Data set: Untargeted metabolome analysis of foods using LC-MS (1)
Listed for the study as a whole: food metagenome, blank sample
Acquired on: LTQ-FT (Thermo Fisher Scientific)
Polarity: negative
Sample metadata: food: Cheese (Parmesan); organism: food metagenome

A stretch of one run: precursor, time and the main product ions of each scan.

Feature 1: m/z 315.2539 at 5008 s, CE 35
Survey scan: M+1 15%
strong (>30%): 297.2844
medium (5-30%): 171.1009 279.3165 295.3249
weak (<5%): 127.1660 141.1179 155.0750 201.1322 277.2545 283.2133

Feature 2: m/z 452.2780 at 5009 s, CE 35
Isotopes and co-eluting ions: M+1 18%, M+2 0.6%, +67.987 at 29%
strong (>30%): 255.2430
medium (5-30%): 256.2563
weak (<5%): 214.1393

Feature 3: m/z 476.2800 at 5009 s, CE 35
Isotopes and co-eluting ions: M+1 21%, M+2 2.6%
strong (>30%): 279.2433
weak (<5%): 195.8667 214.0901 440.4064

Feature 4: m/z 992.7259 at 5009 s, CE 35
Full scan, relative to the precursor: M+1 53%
strong (>30%): 540.5176 865.5806 938.4453 946.4299
medium (5-30%): 465.7779 591.6854 684.4578 744.2629 808.8162 882.9293 934.9668 954.1104 956.7683 973.8809

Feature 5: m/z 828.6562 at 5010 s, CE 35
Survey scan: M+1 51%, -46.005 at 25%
strong (>30%): 782.5247
medium (5-30%): 760.5901
weak (<5%): 452.1227 456.3143 470.4965 561.1469 655.8606 702.6495 752.0002 770.7499 792.6705 796.5917 810.2922 811.0162

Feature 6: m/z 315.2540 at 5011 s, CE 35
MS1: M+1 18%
strong (>30%): 297.2814
medium (5-30%): 171.0865 279.1979 295.3676
weak (<5%): 126.9941 141.1434 155.0957 201.1958 251.0191 255.2847 269.2642 283.2995 293.2853 298.2743

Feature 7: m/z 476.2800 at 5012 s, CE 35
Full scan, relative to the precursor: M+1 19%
strong (>30%): 279.2404
weak (<5%): 196.0278

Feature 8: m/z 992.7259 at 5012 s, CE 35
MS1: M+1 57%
strong (>30%): 465.2807 662.8620 946.2178
medium (5-30%): 630.2300 689.2205 690.1625 703.4395 764.1214 798.8175 825.6379 839.4972 860.8470 882.8586
weak (<5%): 291.3429

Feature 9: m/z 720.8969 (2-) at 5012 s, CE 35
strong (>30%): 290.1935 581.3211 860.4760 1151.6428
medium (5-30%): 379.1758 582.1758 691.4716 712.1382 861.5378 1107.5551 1152.6660
weak (<5%): 536.4397 563.3974 702.7084

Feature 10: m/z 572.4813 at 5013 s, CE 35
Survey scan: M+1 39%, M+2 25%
strong (>30%): 179.8651 498.3804 525.9361 536.2805
medium (5-30%): 432.9919 441.2791 493.5502 499.7385 512.6832 528.4995 529.4490 534.2458 547.0269 554.0010

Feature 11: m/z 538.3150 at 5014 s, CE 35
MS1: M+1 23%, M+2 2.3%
strong (>30%): 478.3781
weak (<5%): 446.1351 452.2650 500.0294 501.9952 507.6898

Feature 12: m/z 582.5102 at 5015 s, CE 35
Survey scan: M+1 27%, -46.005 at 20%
strong (>30%): 536.6216
medium (5-30%): 478.4025 536.0018
weak (<5%): 522.5715 545.5240 546.3763

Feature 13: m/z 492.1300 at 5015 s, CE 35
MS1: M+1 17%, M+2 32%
strong (>30%): 454.1556 456.3204
medium (5-30%): 455.2497
weak (<5%): 280.1758 309.7297 431.3280 457.3626 473.5328 474.5143

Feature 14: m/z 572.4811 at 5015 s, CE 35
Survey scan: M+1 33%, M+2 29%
strong (>30%): 317.0538 526.2658 534.2703 536.1645
medium (5-30%): 260.1310 318.3510 444.5130 464.3295 470.2735 495.2391 509.1130 537.4169 553.8143 554.5775

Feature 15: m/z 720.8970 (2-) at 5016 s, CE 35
strong (>30%): 290.0847 581.3318 860.6021 1151.5944
medium (5-30%): 582.2283 674.4565 698.8962 699.6540 712.3165 861.5704 1152.5996 1153.6470
weak (<5%): 554.1710 862.7160

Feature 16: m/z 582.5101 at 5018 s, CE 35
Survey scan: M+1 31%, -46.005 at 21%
strong (>30%): 536.5222
medium (5-30%): 478.3883
weak (<5%): 419.1563 522.4777 546.0490 563.3088

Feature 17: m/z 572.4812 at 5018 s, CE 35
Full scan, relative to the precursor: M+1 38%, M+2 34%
strong (>30%): 497.7610 526.1946 534.2492 554.0970
medium (5-30%): 182.0781 219.1277 367.1536 443.3212 487.7161 505.0810 528.4254 536.2719 537.1841 555.1351

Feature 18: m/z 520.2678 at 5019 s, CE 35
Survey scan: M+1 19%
strong (>30%): 433.3167 434.2845
medium (5-30%): 152.9242 453.3685 467.4001
weak (<5%): 171.0813 377.2442 448.6563 461.0518 484.2706 485.2552 499.1826 503.3850 504.5720

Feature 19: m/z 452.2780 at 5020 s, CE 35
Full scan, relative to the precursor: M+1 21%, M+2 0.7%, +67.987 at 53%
strong (>30%): 255.3189
weak (<5%): 214.0255

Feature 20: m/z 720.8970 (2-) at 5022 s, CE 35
strong (>30%): 290.1967 581.2208 860.5556 1151.5779 1152.5999
medium (5-30%): 291.3016 582.2961 698.5579 712.3567 713.0740 743.4614 861.7028 862.6012 1153.7456

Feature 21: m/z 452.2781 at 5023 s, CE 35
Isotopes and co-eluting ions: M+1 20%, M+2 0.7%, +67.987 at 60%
strong (>30%): 255.2714
weak (<5%): 214.1273

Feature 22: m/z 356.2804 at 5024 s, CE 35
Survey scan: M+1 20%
strong (>30%): 129.9968
medium (5-30%): 312.3397 338.3831
weak (<5%): 155.9166 260.0310 266.8605 294.3326 298.2997 310.2336 318.1606 339.2733 341.1569

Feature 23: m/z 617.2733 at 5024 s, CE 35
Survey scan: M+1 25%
strong (>30%): 241.0226 301.3122 315.1907 437.2370 571.1075
medium (5-30%): 257.3097 332.2913 378.4652 525.1994 549.1834 565.2210 580.8272 598.9269 599.6199

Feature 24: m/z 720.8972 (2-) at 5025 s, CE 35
strong (>30%): 290.1623 581.2540 860.5955 1151.6143
medium (5-30%): 291.1735 537.2832 563.2698 582.3425 680.4478 698.7650 861.5686 862.6300 1152.6422 1153.6089

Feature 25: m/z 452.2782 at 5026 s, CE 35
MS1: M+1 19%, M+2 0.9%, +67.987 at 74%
strong (>30%): 255.2570
weak (<5%): 214.1690

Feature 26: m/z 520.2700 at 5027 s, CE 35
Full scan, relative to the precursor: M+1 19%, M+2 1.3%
strong (>30%): 433.3037
medium (5-30%): 152.9825 452.3321 484.1679
weak (<5%): 446.3113 474.1852 482.2380 483.5021 501.9348 503.4570

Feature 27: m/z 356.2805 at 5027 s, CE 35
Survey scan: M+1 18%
strong (>30%): 130.0095
medium (5-30%): 312.2980 338.3335
weak (<5%): 155.9920 298.8466 339.2994

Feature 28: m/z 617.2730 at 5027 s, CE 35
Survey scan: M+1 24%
strong (>30%): 241.0799 301.2948 315.1417 437.3028
medium (5-30%): 223.1108 255.3036 333.1165 439.9733 440.7186 532.4023 571.3922 581.3224 587.2254 598.4200

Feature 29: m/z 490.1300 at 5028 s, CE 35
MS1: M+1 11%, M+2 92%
strong (>30%): 454.1950
medium (5-30%): 279.3274
weak (<5%): 422.3194 452.2204 455.0555 471.3583

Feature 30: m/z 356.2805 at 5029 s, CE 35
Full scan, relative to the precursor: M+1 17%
strong (>30%): 129.9905
medium (5-30%): 294.3103 312.3261 338.3649
weak (<5%): 310.3512 337.2719

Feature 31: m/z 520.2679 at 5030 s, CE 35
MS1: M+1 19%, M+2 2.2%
strong (>30%): 433.2994
medium (5-30%): 152.9135 452.3308 484.2691
weak (<5%): 171.0214 446.3837 474.2634 482.2398 501.3735 502.4655 503.3730

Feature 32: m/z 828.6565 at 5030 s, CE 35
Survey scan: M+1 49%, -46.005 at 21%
strong (>30%): 782.7147
medium (5-30%): 760.0214 760.8727
weak (<5%): 383.6565 453.3701 461.4749 536.5640 542.5709 552.3552 704.4671 785.4974 790.2023 792.4316 797.6777

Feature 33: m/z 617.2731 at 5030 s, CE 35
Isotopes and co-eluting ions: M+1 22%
strong (>30%): 241.0590 301.3570 315.0898 437.3052
medium (5-30%): 257.2263 333.2417 378.3423 476.5239 525.5756 535.2946 542.5085 543.4934 549.3504 571.4860

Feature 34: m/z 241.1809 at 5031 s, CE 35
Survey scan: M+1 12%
strong (>30%): 184.0988 197.1553 223.1023
medium (5-30%): 92.9633 127.1147 141.0394 169.0644 181.1815 204.8605 211.2372 213.0522
weak (<5%): 81.0773 190.9744 198.8943

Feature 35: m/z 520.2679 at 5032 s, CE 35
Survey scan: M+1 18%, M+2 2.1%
strong (>30%): 433.3286
medium (5-30%): 152.8718 452.3829 484.2852
weak (<5%): 171.0212 283.2455 446.2337 448.2459 474.2380 482.0807 483.5192 501.5089

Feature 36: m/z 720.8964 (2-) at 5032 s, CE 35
strong (>30%): 290.1866 581.2709 860.5280 1151.5667
medium (5-30%): 563.1511 582.3267 698.5640 712.0075 861.4881 1152.7478
weak (<5%): 291.2008 493.3743 680.4471 702.7452

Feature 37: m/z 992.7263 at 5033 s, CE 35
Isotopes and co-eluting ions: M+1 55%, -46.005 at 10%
strong (>30%): 653.2659 894.0381 945.2460 946.2395 948.4366 974.5734
medium (5-30%): 379.2608 520.5970 634.9860 675.4573 698.6812 708.3177 890.8196 975.1951

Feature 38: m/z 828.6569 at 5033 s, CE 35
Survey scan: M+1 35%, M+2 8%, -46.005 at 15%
strong (>30%): 782.7578
medium (5-30%): 742.3002 760.3443 782.0999
weak (<5%): 498.3345 513.3999 652.4377 681.7213 705.8830 765.0578 768.8669 770.7772 792.5831 810.4896

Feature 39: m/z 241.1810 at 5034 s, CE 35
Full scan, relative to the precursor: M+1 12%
strong (>30%): 197.2361 223.1649
medium (5-30%): 151.0426 169.1938 179.1911 181.2238 195.2404 211.2251 213.2324
weak (<5%): 166.9580 176.8670 183.1953 204.8877 208.1407

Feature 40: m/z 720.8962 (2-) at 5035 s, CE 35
strong (>30%): 290.1175 581.1749 860.4279 1151.6353
medium (5-30%): 291.0532 582.1411 680.3902 712.1575 861.5425 1152.6246
weak (<5%): 493.4820 537.5443 674.4312 743.4694

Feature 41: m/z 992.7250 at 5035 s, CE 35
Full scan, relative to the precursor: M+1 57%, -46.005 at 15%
strong (>30%): 675.2451 817.2618 917.9052 932.3761 946.2633
medium (5-30%): 471.4570 487.6953 636.4138 662.5758 690.5729 837.4004 922.7615 943.7620 948.3101

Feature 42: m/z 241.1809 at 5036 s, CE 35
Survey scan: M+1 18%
strong (>30%): 197.1130 223.1812
medium (5-30%): 183.9456 195.1258 202.8261 211.2690 213.2560 222.2700
weak (<5%): 129.8838 134.8615 146.9863 157.0874 173.1085 209.1893

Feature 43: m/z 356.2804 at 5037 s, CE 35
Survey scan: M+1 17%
strong (>30%): 129.9481 339.3848
medium (5-30%): 131.0416 312.3621 313.3118 323.3514 341.2833
weak (<5%): 243.2197 285.1974 297.3217 299.3155 311.1624 315.3651 321.0647

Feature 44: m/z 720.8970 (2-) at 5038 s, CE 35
strong (>30%): 290.2170 581.2790 860.5469 1151.5947
medium (5-30%): 291.1159 493.4805 563.2812 582.2901 610.7239 698.5963 712.2285 861.5484 1152.8049
weak (<5%): 684.3528

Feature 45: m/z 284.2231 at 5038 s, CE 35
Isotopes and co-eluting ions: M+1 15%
strong (>30%): 129.9918
medium (5-30%): 240.2499
weak (<5%): 245.9108 265.3167 267.1907

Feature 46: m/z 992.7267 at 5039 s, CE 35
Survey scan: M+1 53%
strong (>30%): 428.0218 476.9654 617.6368 636.3354 684.1379 778.4307 857.3350 899.9362 932.2236 945.1675 946.1729 956.6700 974.5737

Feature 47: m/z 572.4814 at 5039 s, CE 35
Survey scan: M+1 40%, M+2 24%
strong (>30%): 526.0328 529.0952 536.1148 554.0984
medium (5-30%): 373.2515 401.6658 457.1790 476.2762 484.4492 498.8815 509.4799 526.6913 527.9427 534.0207

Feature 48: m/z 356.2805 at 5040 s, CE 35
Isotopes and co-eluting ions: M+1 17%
strong (>30%): 130.0192 339.2566
medium (5-30%): 130.9705 323.2531 341.2202
weak (<5%): 243.1935 257.1584 271.3161 294.2284 295.2985 297.3553 299.2485 310.2199 311.8897

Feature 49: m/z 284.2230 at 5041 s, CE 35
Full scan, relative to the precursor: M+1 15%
strong (>30%): 129.9929
medium (5-30%): 240.2814
weak (<5%): 267.1407

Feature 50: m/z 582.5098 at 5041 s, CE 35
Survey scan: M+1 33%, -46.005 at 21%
strong (>30%): 536.6166
medium (5-30%): 522.3781
weak (<5%): 514.2315 544.3508 546.1248

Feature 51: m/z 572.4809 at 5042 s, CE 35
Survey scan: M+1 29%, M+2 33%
strong (>30%): 212.1043 497.3748 526.3163 534.0021 536.1443
medium (5-30%): 282.8281 283.8095 430.4487 482.1731 511.7051 527.2396 528.3668 554.4600 555.3870

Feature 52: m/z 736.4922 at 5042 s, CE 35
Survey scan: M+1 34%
strong (>30%): 277.2909 279.3327 329.2617
medium (5-30%): 227.2145 281.2912 303.3244 424.2548 450.4297 474.5209 476.4395 478.3458 564.2534 607.6788 718.0815

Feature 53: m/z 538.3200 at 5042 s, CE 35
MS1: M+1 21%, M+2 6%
strong (>30%): 478.3443
medium (5-30%): 502.0347 507.6897
weak (<5%): 253.2288 446.2790 451.3626 482.5569 493.7440 494.3836 500.0762 505.4596 508.5358 519.9482

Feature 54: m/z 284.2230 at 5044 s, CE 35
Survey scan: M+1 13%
strong (>30%): 129.9954
medium (5-30%): 240.2971
weak (<5%): 267.2068

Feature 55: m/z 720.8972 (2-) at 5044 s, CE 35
strong (>30%): 290.1061 581.2238 860.4543 1151.5981
medium (5-30%): 493.3081 582.3676 712.0856 861.3756 862.3728 1133.5197 1152.6648 1153.6504
weak (<5%): 291.1546 563.3023

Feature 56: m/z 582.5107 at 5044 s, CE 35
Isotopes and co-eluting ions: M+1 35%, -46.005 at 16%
strong (>30%): 536.6118
weak (<5%): 420.4582 452.4505 514.2454 522.3689 546.4164 547.6240 564.8001

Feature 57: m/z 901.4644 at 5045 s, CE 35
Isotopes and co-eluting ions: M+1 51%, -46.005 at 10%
strong (>30%): 855.2230
medium (5-30%): 391.4599 506.3614 559.2733 623.5774 814.7198 817.4075 832.2606 837.1004 857.6289
weak (<5%): 461.7178 500.4319 813.5518 833.5861

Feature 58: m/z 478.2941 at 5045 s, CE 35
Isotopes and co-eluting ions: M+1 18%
strong (>30%): 281.2926
medium (5-30%): 253.2325
weak (<5%): 214.1301 280.3032 442.1513 459.7428

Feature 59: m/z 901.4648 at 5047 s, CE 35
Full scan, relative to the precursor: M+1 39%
strong (>30%): 855.3704
medium (5-30%): 507.4283 559.3110 693.3805 715.1987 729.4607 788.0391 832.7071 841.4951 882.8395
weak (<5%): 785.9293 820.5717 840.3225 869.5133

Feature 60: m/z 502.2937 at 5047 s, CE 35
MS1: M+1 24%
strong (>30%): 305.2798
weak (<5%): 196.0875 214.1019

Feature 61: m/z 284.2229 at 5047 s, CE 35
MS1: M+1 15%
strong (>30%): 130.0166
medium (5-30%): 131.0410 240.1400
weak (<5%): 267.0572

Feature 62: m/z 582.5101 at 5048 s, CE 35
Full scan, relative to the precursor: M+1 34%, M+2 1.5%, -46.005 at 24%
strong (>30%): 536.5616
weak (<5%): 522.2620 538.5359 546.0278

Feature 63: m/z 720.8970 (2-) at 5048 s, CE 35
strong (>30%): 290.2137 581.2222 860.4473 1151.6754
medium (5-30%): 291.2420 582.3580 681.6448 699.0800 712.1796 861.5012 1152.6521 1153.5496
weak (<5%): 583.3487 698.4407

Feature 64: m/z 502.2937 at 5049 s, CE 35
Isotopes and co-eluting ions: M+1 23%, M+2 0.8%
strong (>30%): 305.2912

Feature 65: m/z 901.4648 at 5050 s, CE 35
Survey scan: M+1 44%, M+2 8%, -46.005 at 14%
strong (>30%): 855.3177
medium (5-30%): 559.0351 675.6011 857.4289
weak (<5%): 491.5570 577.4318 633.4142 728.2519 765.0190 813.2679 856.7601 865.3521 868.9968 884.1014

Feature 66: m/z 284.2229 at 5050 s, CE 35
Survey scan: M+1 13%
strong (>30%): 130.0098
medium (5-30%): 131.0248 240.2834
weak (<5%): 241.2491 267.1154

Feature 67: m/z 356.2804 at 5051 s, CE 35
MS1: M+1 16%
strong (>30%): 129.9652
medium (5-30%): 312.3253 337.3563 338.2926
weak (<5%): 140.1598 318.0984 321.2708 339.2191

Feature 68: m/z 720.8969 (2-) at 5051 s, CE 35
strong (>30%): 290.0907 581.2214 860.5161 1151.6096
medium (5-30%): 493.2198 582.2382 653.4733 712.0468 861.5439 1152.6360 1153.5206
weak (<5%): 291.3285 698.4792 699.4454

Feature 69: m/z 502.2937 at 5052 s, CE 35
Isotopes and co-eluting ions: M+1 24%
strong (>30%): 305.2952
weak (<5%): 196.0574 214.0573

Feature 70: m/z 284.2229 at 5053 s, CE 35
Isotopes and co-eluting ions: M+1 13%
strong (>30%): 129.9936
medium (5-30%): 130.9741 240.2738
weak (<5%): 241.2276 267.2198

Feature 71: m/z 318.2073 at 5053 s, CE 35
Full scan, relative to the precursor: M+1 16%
strong (>30%): 164.0337
medium (5-30%): 147.0097 170.0786 182.1961
weak (<5%): 274.2059

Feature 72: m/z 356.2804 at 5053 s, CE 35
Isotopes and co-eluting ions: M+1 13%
strong (>30%): 130.0637
medium (5-30%): 294.3533 312.2764 338.3972
weak (<5%): 243.8488 250.2217 253.2370 293.1689 309.8420 313.0106 339.3201

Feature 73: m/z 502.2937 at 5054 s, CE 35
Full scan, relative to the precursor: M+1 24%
strong (>30%): 305.2935 306.3056
weak (<5%): 214.0711 468.2064

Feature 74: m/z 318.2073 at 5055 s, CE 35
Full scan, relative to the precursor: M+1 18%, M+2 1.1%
strong (>30%): 164.0234
medium (5-30%): 146.9712 170.1918 182.2041
weak (<5%): 274.1512

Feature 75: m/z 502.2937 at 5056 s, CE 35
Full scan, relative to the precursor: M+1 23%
strong (>30%): 305.2991 306.2977
weak (<5%): 196.0569 214.1229

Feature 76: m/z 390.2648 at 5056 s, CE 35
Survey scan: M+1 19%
strong (>30%): 163.9724
medium (5-30%): 147.0163 371.3203 372.4436
weak (<5%): 169.1079 222.1879 224.2001 240.1961 311.2975 346.1754 373.2919

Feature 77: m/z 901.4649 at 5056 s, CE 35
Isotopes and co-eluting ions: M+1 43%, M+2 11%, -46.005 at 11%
strong (>30%): 856.1432
medium (5-30%): 326.9085 376.4147 560.9969 603.5276 677.7713 683.7160 770.5577 815.5109 830.5745 851.5582 856.7711 866.8459 885.0118

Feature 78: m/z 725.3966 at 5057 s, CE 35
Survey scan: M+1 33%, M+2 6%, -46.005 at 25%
strong (>30%): 679.2084
medium (5-30%): 397.2329
weak (<5%): 279.2239 285.3567 415.2006 418.0753 594.2810 655.0782 691.2781 707.4316

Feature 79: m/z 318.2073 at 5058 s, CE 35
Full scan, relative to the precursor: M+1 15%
strong (>30%): 164.0118
medium (5-30%): 147.0400 170.1729 182.1001
weak (<5%): 274.3131

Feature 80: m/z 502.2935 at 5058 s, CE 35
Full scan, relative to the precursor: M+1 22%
strong (>30%): 305.2991 306.3633
weak (<5%): 196.0614 214.0411

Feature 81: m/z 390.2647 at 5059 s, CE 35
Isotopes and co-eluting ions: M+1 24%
strong (>30%): 163.9685
medium (5-30%): 146.9683 242.2366
weak (<5%): 164.9207 224.1696 240.2687 311.2976 345.6531 346.3757 354.2238 371.4548 372.3785

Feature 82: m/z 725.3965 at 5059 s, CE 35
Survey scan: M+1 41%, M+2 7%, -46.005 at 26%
strong (>30%): 679.2521
medium (5-30%): 397.2512
weak (<5%): 395.3342 415.3067 477.0856 501.5828 621.6145 626.7584 627.7486 673.9082 680.7900 706.9412

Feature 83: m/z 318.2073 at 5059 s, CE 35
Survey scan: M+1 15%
strong (>30%): 163.9906 165.0712
medium (5-30%): 147.0060 148.0375 182.1454
weak (<5%): 170.1216 171.0859 183.1542 274.2749 275.2008 301.1556

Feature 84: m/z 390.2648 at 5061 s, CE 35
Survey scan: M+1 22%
strong (>30%): 164.0115
medium (5-30%): 146.9550 242.2877 371.4415
weak (<5%): 169.1279 222.1036 224.2481 240.2003 311.2221 346.2013 372.3220 373.3950

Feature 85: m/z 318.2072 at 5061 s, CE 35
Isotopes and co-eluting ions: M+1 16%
strong (>30%): 164.0061 165.0066
medium (5-30%): 146.9775 148.0750
weak (<5%): 170.0927 171.0573 182.1709 183.1206 275.2762 301.1622

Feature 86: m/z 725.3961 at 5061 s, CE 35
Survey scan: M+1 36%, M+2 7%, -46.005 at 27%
strong (>30%): 679.2527
medium (5-30%): 397.2003 415.2147
weak (<5%): 318.3394 387.4367 619.6931 626.5450 646.8582 664.4858 676.0781 681.3972 689.5088 706.2547 707.2044

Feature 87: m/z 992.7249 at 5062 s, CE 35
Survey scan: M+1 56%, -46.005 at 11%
strong (>30%): 503.1890 878.0646 946.4880
medium (5-30%): 309.3618 397.3553 502.3875 616.8677 632.2662 861.8909 873.9155 893.4106 924.8241

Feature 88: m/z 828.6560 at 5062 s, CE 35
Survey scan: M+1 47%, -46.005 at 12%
strong (>30%): 782.6071
medium (5-30%): 487.7117
weak (<5%): 297.1888 306.1908 310.2700 485.3448 505.1893 544.2365 586.4216 735.7501 743.4154 754.1920 774.4158 793.4850

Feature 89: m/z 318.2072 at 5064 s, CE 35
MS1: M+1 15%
strong (>30%): 164.0014 164.9974
medium (5-30%): 146.9361 148.0640 170.1329 182.1257
weak (<5%): 171.2223 183.1465 274.2708 275.2797

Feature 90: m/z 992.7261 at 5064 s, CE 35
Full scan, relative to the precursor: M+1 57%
strong (>30%): 946.2946 954.7572
medium (5-30%): 519.4772 537.8517 685.7510 699.6719 721.1228 732.0325 737.9316 812.5431 867.4658 949.8750 955.6246 956.4060

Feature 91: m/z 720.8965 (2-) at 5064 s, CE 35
strong (>30%): 290.1192 581.3668 860.4727 1151.5104 1152.3015
medium (5-30%): 493.3846 537.7247 582.4394 610.7928 674.2106 680.1036 698.5720 861.6829 1152.9758
